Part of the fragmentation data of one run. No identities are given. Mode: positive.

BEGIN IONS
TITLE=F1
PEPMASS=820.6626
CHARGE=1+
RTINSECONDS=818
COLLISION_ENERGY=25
184.0728 1
820.6613 100
END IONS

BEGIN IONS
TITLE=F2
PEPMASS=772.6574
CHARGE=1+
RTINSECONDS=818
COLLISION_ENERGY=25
86.0968 3
184.0729 100
END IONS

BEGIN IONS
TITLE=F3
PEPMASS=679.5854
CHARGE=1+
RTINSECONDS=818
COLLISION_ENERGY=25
679.5815 100
END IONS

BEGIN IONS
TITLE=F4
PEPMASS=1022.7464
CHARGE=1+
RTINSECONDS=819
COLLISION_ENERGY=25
860.6913 1
1022.7438 100
END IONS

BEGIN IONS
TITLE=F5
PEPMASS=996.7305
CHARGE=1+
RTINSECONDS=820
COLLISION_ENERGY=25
834.6774 1
996.7284 100
END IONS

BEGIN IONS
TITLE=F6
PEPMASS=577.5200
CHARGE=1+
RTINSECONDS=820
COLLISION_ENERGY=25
81.0704 2
83.0859 1
85.1016 1
95.0858 2
97.1014 1
109.1014 2
111.1172 1
121.1009 1
123.1167 1
135.1165 1
239.2367 1
265.2505 1
577.5153 100
END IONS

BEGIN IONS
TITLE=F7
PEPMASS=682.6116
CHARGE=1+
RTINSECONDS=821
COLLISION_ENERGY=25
383.3153 1
682.6083 100
END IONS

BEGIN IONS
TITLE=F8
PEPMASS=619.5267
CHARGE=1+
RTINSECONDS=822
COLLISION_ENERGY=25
85.1016 2
95.0857 1
238.2525 1
250.2524 10
251.2558 7
252.2681 5
253.2713 4
263.2565 1
264.2679 49
265.2714 38
268.2628 2
269.2668 1
282.2785 9
283.2820 6
355.3754 1
589.6087 2
601.6096 5
619.5234 100
END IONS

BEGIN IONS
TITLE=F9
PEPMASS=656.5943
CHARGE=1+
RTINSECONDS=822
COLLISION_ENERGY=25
439.3792 1
656.5933 100
END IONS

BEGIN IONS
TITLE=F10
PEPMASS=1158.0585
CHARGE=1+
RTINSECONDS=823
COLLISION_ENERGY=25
577.5154 45
603.5308 100
END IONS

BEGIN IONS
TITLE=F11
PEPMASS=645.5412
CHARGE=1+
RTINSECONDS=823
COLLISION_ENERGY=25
83.0856 1
95.0854 1
97.1012 1
262.2515 1
263.2554 1
264.2667 1
265.2712 1
313.2726 1
389.2992 1
645.5378 100
END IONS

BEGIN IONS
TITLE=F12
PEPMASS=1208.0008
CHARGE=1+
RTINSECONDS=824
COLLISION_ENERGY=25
577.5149 29
653.4738 100
654.4772 2
END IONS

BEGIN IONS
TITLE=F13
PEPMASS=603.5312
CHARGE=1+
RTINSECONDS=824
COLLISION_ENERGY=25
83.0856 1
95.0856 1
252.2681 5
253.2717 3
603.5308 100
END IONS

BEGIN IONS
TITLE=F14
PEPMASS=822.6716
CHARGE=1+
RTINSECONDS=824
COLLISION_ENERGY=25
86.0968 3
184.0729 100
822.6699 22
END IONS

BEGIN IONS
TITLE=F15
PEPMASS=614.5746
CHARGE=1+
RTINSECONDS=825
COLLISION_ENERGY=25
264.2680 100
579.5343 3
END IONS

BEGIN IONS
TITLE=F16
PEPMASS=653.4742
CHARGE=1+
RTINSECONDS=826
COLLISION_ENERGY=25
81.0703 1
95.0854 1
109.1010 1
264.2678 2
265.2715 4
266.2769 3
267.2831 1
284.2934 3
285.2982 2
302.3038 1
303.3085 1
368.3862 1
369.3882 2
513.3120 1
617.6382 1
635.6512 19
653.4693 100
END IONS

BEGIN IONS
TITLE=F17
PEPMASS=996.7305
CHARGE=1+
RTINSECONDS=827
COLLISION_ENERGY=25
834.6747 1
996.7295 100
END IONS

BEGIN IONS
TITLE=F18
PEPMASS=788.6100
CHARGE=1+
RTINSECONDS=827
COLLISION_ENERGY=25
86.0968 3
184.0729 100
185.0765 3
788.6177 5
END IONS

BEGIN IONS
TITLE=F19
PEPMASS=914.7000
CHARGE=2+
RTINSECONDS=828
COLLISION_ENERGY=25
86.0968 12
104.1071 7
184.0729 16
261.0285 4
279.0393 5
283.9972 14
301.0002 13
325.0257 3
392.3878 3
447.3151 12
598.3837 7
598.8851 4
614.6220 7
615.6233 3
622.3759 10
630.3831 15
632.6318 7
633.6351 3
648.3911 93
654.4214 3
666.4055 4
676.3868 4
690.4384 7
868.6108 12
885.1676 3
914.7070 100
1136.6912 6
1137.6943 4
END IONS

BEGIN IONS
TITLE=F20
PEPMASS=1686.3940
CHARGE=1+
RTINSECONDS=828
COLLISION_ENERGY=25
86.0968 4
104.1072 2
184.0729 100
185.0765 6
815.6989 2
816.7017 2
870.6929 4
871.6962 5
END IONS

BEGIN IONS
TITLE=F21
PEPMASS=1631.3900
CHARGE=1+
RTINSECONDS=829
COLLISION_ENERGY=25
86.0968 3
184.0728 100
185.0764 6
815.6984 5
816.7017 5
END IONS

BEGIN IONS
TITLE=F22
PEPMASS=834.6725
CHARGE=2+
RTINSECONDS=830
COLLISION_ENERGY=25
86.0968 27
104.1072 7
184.0730 17
264.2680 6
392.3878 16
393.3901 3
518.8595 22
519.3615 13
519.8608 3
614.6223 48
615.6260 21
632.6326 48
633.6364 22
652.6007 5
743.6377 3
768.5532 3
776.5908 6
794.5718 10
795.5749 5
805.1353 27
805.6366 43
806.1368 17
834.6733 100
918.5649 7
919.5720 4
977.6379 61
978.6408 38
979.6428 5
END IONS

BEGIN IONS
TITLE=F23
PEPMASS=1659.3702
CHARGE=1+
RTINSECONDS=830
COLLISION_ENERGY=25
86.0968 4
104.1072 3
184.0729 100
185.0764 2
815.6983 5
844.6773 8
1659.3689 2
END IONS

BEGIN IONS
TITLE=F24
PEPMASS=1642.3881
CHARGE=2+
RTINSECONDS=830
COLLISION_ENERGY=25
86.0968 12
104.1072 14
184.0729 100
185.0765 5
198.0887 16
614.6227 3
632.6333 5
654.6156 7
655.6188 3
778.6071 13
779.6092 8
797.6503 3
815.6988 6
816.7002 4
826.6853 5
827.1846 10
827.6849 7
837.6797 17
838.6835 12
839.6846 2
918.7180 3
919.2189 2
961.6611 4
962.6633 3
1234.5208 7
1235.0253 9
1235.5205 3
END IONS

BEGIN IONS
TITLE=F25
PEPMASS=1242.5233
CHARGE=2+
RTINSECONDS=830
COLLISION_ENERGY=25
86.0968 20
104.1072 23
184.0731 15
198.0887 16
392.3884 4
518.8594 12
519.3606 8
614.6223 16
615.6252 6
632.6328 22
633.6363 9
794.5757 2
805.1356 14
805.6367 21
806.1366 5
834.6731 63
835.1735 100
835.6729 32
918.5677 3
926.2075 4
926.7066 8
927.1996 2
977.6383 28
978.6413 15
1242.5081 85
END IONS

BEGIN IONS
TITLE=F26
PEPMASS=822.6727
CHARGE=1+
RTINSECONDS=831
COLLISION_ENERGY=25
86.0968 4
184.0729 100
822.6735 5
END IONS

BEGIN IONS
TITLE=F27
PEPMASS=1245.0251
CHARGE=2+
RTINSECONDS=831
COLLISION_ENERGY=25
86.0968 11
146.9814 4
184.0733 3
198.0885 3
654.6146 47
655.6183 9
778.6067 77
779.6100 16
836.6758 2
837.1922 3
837.6797 100
838.6836 21
1245.0184 3
1652.3739 3
1653.3726 2
END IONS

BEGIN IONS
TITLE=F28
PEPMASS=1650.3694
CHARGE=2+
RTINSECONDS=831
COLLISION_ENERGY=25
86.0968 28
104.1072 39
184.0731 44
198.0887 53
392.3874 4
518.8596 14
519.3608 8
614.6221 14
615.6255 7
632.6330 25
633.6372 13
805.1362 16
805.6374 24
806.1379 10
834.6732 72
835.1735 100
835.6736 48
836.1730 8
926.2081 4
926.7064 7
977.6387 27
978.6405 17
979.6417 3
1242.0312 14
1242.5178 49
1243.0214 41
1243.5105 13
1650.3619 29
END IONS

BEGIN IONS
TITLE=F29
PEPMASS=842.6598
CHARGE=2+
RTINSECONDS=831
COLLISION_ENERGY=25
86.0968 3
104.1073 3
184.0730 100
185.0766 11
526.3423 2
526.8435 2
END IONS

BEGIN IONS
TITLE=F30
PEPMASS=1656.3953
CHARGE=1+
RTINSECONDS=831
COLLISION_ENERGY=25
86.0968 6
104.1072 4
184.0730 100
198.0887 2
438.0608 2
654.6137 2
655.6182 3
656.6213 3
779.6103 4
780.6136 4
781.6161 2
815.6985 4
838.6834 4
839.6869 5
840.6895 4
841.7074 5
END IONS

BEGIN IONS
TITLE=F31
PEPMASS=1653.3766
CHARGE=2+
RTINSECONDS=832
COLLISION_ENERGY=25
86.0968 15
146.9816 4
198.0887 5
654.6147 39
655.6183 26
778.6065 75
779.6101 56
780.6132 3
837.6796 100
838.6833 81
839.6858 4
1653.3763 12
END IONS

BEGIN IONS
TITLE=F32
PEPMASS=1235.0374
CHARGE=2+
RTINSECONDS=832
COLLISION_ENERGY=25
86.0968 13
104.1072 17
184.0730 100
185.0766 7
198.0887 6
614.6216 5
615.6248 3
632.6314 7
633.6376 4
654.6166 6
655.6185 4
778.6047 10
779.6102 8
815.6987 5
816.7048 4
826.6889 5
827.1853 18
827.6852 17
828.1785 6
837.6780 12
838.6830 11
918.7156 6
919.2165 7
961.6553 5
962.6597 6
963.6580 5
1022.7194 4
1235.0282 46
END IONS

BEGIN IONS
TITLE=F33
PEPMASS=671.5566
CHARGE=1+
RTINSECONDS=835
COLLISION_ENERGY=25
339.2892 1
361.2729 1
367.3214 1
389.3024 1
671.5515 100
END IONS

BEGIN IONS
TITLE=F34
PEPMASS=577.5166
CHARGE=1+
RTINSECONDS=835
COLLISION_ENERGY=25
81.0703 4
83.0859 4
85.1016 2
93.0701 1
95.0859 6
97.1014 3
109.1014 4
111.1168 1
121.1012 2
123.1168 2
135.1166 2
137.1324 1
149.1323 1
151.1477 1
165.1640 1
239.2366 2
247.2418 1
265.2509 3
577.5159 100
END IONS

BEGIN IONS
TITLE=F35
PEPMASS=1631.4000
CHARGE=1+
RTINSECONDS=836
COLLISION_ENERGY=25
86.0968 3
184.0728 100
185.0765 6
815.6987 5
816.7017 5
END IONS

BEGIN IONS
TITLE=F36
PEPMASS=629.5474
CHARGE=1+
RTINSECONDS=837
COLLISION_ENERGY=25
262.2522 1
263.2558 1
264.2679 1
265.2721 1
341.3043 1
629.5459 100
END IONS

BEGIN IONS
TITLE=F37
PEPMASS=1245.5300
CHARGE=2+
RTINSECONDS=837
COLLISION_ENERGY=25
86.0968 13
146.9816 5
198.0893 2
654.6146 48
655.6183 20
656.6263 2
778.6064 77
779.6100 36
780.6138 3
837.6799 100
838.6838 50
839.6865 6
1652.3710 2
1653.3680 3
END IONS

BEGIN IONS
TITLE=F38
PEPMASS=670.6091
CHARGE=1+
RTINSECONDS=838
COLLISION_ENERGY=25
670.6093 100
END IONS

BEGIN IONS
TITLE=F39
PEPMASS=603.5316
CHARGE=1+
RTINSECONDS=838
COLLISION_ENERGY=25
81.0701 1
83.0857 1
95.0858 1
97.1013 1
109.1012 1
135.1164 1
265.2527 1
603.5303 100
END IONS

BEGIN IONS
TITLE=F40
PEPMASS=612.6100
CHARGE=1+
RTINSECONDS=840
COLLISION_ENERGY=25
264.2680 100
612.6066 14
END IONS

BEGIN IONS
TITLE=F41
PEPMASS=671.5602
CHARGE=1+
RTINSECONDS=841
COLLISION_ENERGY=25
671.6138 100
END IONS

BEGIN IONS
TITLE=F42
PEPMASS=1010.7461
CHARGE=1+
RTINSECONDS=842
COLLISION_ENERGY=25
848.6953 1
1010.7450 100
END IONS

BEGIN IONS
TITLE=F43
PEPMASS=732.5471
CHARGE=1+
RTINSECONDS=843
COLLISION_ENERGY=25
86.0968 3
184.0730 100
430.3350 28
448.3456 25
471.3615 2
490.3928 3
END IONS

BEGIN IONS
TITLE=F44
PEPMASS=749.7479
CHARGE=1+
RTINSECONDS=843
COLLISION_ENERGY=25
102.1279 100
184.0730 15
185.0764 3
264.2680 3
END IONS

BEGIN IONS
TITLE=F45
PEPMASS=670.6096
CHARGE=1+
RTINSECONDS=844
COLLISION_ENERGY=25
670.6091 100
END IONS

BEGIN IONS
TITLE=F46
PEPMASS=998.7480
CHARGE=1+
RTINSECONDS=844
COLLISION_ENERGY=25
836.6893 1
998.7447 100
END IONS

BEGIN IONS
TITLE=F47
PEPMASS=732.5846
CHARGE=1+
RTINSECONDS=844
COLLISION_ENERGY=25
86.0968 3
184.0730 100
430.3350 34
448.3456 29
471.3621 3
490.3920 3
END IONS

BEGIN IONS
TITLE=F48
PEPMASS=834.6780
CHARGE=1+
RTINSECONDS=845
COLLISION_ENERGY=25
184.0730 1
834.6766 100
END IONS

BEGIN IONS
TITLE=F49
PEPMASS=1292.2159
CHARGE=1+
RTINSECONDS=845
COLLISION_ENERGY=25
644.5937 53
670.6089 100
END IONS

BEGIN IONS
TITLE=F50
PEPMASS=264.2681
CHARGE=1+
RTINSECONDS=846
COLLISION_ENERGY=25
82.0656 1
264.2679 100
END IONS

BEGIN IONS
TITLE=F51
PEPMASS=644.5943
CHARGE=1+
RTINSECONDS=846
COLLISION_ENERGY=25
644.5934 100
END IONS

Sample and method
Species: Homo sapiens
Acquired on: ABI Sciex 6600 TripleTOF
Genotype: circLARP2 knockout
Material: Cultured cells
Strain: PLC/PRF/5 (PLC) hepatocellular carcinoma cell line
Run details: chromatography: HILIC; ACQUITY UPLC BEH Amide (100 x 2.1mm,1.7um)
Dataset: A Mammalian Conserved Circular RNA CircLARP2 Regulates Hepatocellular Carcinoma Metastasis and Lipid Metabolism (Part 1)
